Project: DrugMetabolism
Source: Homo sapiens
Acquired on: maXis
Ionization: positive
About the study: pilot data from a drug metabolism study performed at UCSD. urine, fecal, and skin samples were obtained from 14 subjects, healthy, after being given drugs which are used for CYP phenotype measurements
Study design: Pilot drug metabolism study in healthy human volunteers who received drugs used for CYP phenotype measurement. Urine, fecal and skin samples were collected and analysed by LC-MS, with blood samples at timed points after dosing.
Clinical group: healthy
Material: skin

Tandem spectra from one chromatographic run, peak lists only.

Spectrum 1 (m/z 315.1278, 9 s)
105.0306	111
149.0562	999
150.0623	132
203.1317	36
225.0588	45
248.9020	43

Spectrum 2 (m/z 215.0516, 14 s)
92.0099	74
94.0123	72
123.0485	66
140.0511	81
149.0356	81
171.0394	107
174.0318	66
181.0247	83
197.0396	79
215.0504	999

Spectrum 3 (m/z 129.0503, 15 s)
74.9699	65
84.0389	110
85.0107	77
85.0523	55
88.9838	43
102.0487	115
112.0773	50
129.0501	999

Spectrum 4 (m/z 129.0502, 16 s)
84.0393	224
85.0237	35
86.0549	34
101.0550	71
102.0496	44
110.9684	35
112.0839	115
117.0348	48
126.0402	32
129.0493	999

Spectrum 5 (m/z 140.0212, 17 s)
95.0842	490
97.0379	470
104.9453	313
113.0151	411
113.1016	744
121.0330	999
122.0194	627
122.0408	529
130.9765	647
131.0307	764

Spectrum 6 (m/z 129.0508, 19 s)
82.0610	38
83.0442	48
84.0396	626
101.0119	37
107.0164	37
111.0403	41
112.0858	58
114.0214	38
114.0487	40
129.0493	999

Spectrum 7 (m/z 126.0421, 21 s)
84.9589	812
97.0252	728
97.9857	389
100.0271	999
109.0218	389

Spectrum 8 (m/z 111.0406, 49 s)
87.0018	122
96.0051	82
111.0408	999

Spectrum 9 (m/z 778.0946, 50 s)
157.0826	999
334.0529	79
429.7541	84
458.1453	79
579.8369	82
592.9180	82
602.0230	73
609.9289	68
644.0099	121
675.8905	93

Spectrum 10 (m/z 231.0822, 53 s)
98.9745	201
138.9990	148
139.0199	154
163.0024	141
168.9250	168
174.9956	154
182.9917	148
193.1232	215
209.0574	161
231.0859	999

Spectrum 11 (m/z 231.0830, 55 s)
105.0327	256
153.9516	302
170.8754	209
179.9662	349
186.0419	325
205.0162	279
213.9095	232
215.0182	256
221.0606	290
231.0858	999

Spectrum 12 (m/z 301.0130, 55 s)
185.0811	71
186.0883	254
187.0914	51
221.0117	76
221.0587	999
222.0611	125
223.0551	265
272.8517	56
299.2152	65
301.0115	91
